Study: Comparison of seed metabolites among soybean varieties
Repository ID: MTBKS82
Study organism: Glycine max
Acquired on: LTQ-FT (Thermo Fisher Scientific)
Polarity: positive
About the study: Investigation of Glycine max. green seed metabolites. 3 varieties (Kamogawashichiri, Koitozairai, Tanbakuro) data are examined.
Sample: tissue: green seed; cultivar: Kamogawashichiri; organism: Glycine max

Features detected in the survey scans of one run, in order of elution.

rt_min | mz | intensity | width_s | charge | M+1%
0.94 | 235.180 | 9.6e3 | 34 | 1 | 13
1.33 | 235.180 | 7.2e3 | 36 | 1 | 18
4.77 | 562.336 | 8.7e3 | 19 | 1 | 48
4.84 | 197.041 | 1.1e4 | 11 | - | -
4.91 | 562.338 | 9.6e3 | 25 | 2 | 83
4.91 | 192.062 | 7.0e3 | 23 | - | -
4.94 | 265.016 | 1.4e4 | 19 | 1 | 25
4.94 | 197.041 | 1.0e4 | 14 | - | -
4.98 | 192.061 | 8.1e3 | 19 | - | -
5.01 | 197.041 | 9.2e3 | 12 | - | -
5.01 | 265.016 | 9.2e3 | 10 | - | -
5.48 | 1139.654 | 3.7e4 | 28 | 1 | 72
5.48 | 794.616 | 8.0e3 | 13 | - | -
5.59 | 710.655 | 1.7e4 | 13 | 1 | 15
5.63 | 458.770 | 1.8e4 | 15 | - | -
5.63 | 374.809 | 1.6e4 | 15 | - | -
5.63 | 290.847 | 1.4e4 | 15 | - | -
5.63 | 544.730 | 1.0e4 | 13 | - | -
5.63 | 628.692 | 8.5e3 | 13 | - | -
5.74 | 175.119 | 1.2e4 | 6 | - | -
6.11 | 148.060 | 7.4e3 | 13 | - | -
6.14 | 564.214 | 2.0e5 | 8 | 1 | 17
6.14 | 564.225 | 3.3e4 | 8 | 1 | 21
6.14 | 282.104 | 1.0e4 | 8 | - | -
6.17 | 490.176 | 2.4e4 | 18 | 1 | 14
6.17 | 455.116 | 9.2e3 | 8 | - | -
6.17 | 506.208 | 8.8e3 | 8 | - | -
6.20 | 593.216 | 8.4e3 | 9 | - | -
6.29 | 519.178 | 3.5e4 | 12 | 1 | 19
6.33 | 861.295 | 2.4e4 | 10 | - | -
6.33 | 832.293 | 8.1e3 | 12 | - | -
6.37 | 446.187 | 2.0e4 | 11 | - | -
6.37 | 723.196 | 1.1e4 | 12 | 1 | 28
6.37 | 432.171 | 8.4e3 | 25 | 1 | 24
6.48 | 381.079 | 3.9e4 | 20 | 1 | 12
6.48 | 360.150 | 2.3e4 | 34 | 1 | 11
6.48 | 325.113 | 2.3e4 | 15 | 1 | 22
6.48 | 649.219 | 9.7e3 | 11 | 1 | 31
6.48 | 487.166 | 7.2e3 | 13 | - | -
6.55 | 504.192 | 3.9e4 | 11 | 1 | 18
6.55 | 264.071 | 2.0e4 | 15 | 1 | 11
6.55 | 458.187 | 8.1e3 | 9 | - | -
6.59 | 666.246 | 1.1e4 | 11 | - | -
6.59 | 846.309 | 9.8e3 | 9 | 1 | 27
6.66 | 702.266 | 2.2e4 | 34 | 1 | 34
6.82 | 517.225 | 3.3e4 | 9 | - | -
6.89 | 290.135 | 6.1e4 | 6 | 1 | 18
6.89 | 664.117 | 1.6e4 | 7 | 1 | 48
6.89 | 290.126 | 9.1e3 | 6 | - | -
6.89 | 290.131 | 8.0e3 | 6 | - | -
6.92 | 321.099 | 3.9e4 | 5 | 2 | 48
6.92 | 641.179 | 2.7e4 | 5 | 1 | 23
6.92 | 641.219 | 2.6e4 | 5 | - | -
6.92 | 321.092 | 8.2e3 | 5 | - | -
6.95 | 460.203 | 1.0e4 | 12 | - | -
6.98 | 322.107 | 5.6e4 | 10 | - | -
6.98 | 322.100 | 1.3e4 | 8 | - | -
6.98 | 322.111 | 1.0e4 | 10 | - | -
6.98 | 322.093 | 8.4e3 | 8 | - | -
6.98 | 322.114 | 7.2e3 | 8 | - | -
7.01 | 664.223 | 1.1e4 | 8 | - | -
7.12 | 304.151 | 2.1e4 | 18 | - | -
9.86 | 210.061 | 7.2e3 | 7 | - | -
11.17 | 322.107 | 4.1e4 | 16 | 1 | 18
11.17 | 322.100 | 7.6e3 | 16 | 1 | 12
11.61 | 304.151 | 4.1e4 | 10 | 1 | 8
11.61 | 304.154 | 8.7e3 | 10 | - | -
12.05 | 641.205 | 3.5e4 | 10 | 1 | 22
12.05 | 641.180 | 2.9e4 | 10 | 1 | 27
12.08 | 641.191 | 2.2e5 | 8 | 1 | 23
12.08 | 321.099 | 1.2e5 | 8 | 2 | 33
12.08 | 321.092 | 2.1e4 | 8 | 2 | 28
12.08 | 320.588 | 8.0e3 | 8 | 1 | 33
12.68 | 353.163 | 8.2e3 | 11 | - | -
13.25 | 485.140 | 3.1e4 | 14 | 1 | 20
13.89 | 624.286 | 1.2e4 | 11 | 1 | 21
14.11 | 311.124 | 7.5e3 | 16 | - | -
14.38 | 585.218 | 1.1e4 | 17 | 2 | 38
14.95 | 702.330 | 2.6e4 | 13 | 1 | 38
14.99 | 773.367 | 8.9e4 | 10 | 1 | 36
14.99 | 773.327 | 1.3e4 | 13 | 1 | 35
15.30 | 434.166 | 2.1e4 | 13 | 1 | 34
15.87 | 406.164 | 1.3e4 | 11 | 1 | 21
15.91 | 235.180 | 8.5e3 | 85 | - | -
16.05 | 1118.725 | 9.8e3 | 246 | - | -
16.13 | 205.096 | 2.9e4 | 14 | 1 | 9
16.18 | 205.091 | 8.8e3 | 10 | - | -
16.22 | 205.097 | 1.4e5 | 11 | 1 | 4
16.22 | 205.099 | 3.7e4 | 11 | 1 | 6
16.22 | 409.188 | 3.7e4 | 11 | - | -
16.22 | 246.124 | 2.4e4 | 9 | - | -
16.22 | 205.100 | 1.9e4 | 11 | 1 | 12
16.22 | 206.101 | 1.7e4 | 11 | - | -
16.22 | 409.194 | 1.3e4 | 7 | - | -
16.22 | 409.175 | 9.3e3 | 9 | - | -
16.22 | 409.199 | 9.1e3 | 11 | - | -
16.22 | 235.180 | 8.8e3 | 14 | - | -
16.22 | 102.548 | 8.2e3 | 9 | - | -
16.25 | 649.297 | 2.0e5 | 9 | 1 | 33
16.25 | 649.268 | 3.2e4 | 9 | 1 | 35
